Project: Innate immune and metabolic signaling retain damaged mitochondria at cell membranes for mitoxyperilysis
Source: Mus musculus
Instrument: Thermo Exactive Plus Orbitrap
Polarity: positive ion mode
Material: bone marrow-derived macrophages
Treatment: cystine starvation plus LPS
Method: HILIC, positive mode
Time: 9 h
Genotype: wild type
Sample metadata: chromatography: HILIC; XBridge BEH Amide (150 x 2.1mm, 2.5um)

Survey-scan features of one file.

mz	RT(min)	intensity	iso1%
215.175	12.58	3.5e5	-
152.057	12.58	3.2e5	-
221.169	12.58	2.3e5	-
61.040	12.58	1.9e5	-
166.072	12.62	4.6e5	-
451.218	12.62	2.4e5	-
526.313	12.66	7.4e5	29
378.238	12.66	4.4e5	-
363.288	12.66	3.4e5	-
298.114	12.66	2.2e5	-
159.051	12.70	2.0e6	5
281.116	12.70	1.2e6	11
139.050	12.70	9.3e5	-
418.142	12.70	8.7e5	20
116.045	12.70	8.6e5	-
367.171	12.70	7.9e5	17
352.164	12.70	2.3e5	-
88.112	12.74	9.5e5	-
321.193	12.74	4.8e5	-
524.298	12.74	2.7e5	-
136.112	12.78	1.7e6	-
153.138	12.78	1.6e6	-
361.272	12.78	1.6e6	-
170.141	12.78	9.9e5	-
280.214	12.78	8.4e5	-
197.001	12.78	7.1e5	-
122.096	12.78	6.6e5	-
621.301	12.78	5.4e5	-
185.128	12.78	4.6e5	-
96.081	12.78	4.3e5	-
404.235	12.78	3.9e5	-
282.211	12.78	2.4e5	-
174.956	12.78	1.9e5	-
155.974	12.82	1.3e6	-
339.288	12.82	9.8e5	22
131.930	12.82	9.5e5	-
156.138	12.82	4.3e5	-
136.021	12.82	3.8e5	-
391.175	12.82	2.5e5	-
162.058	12.82	2.2e5	-
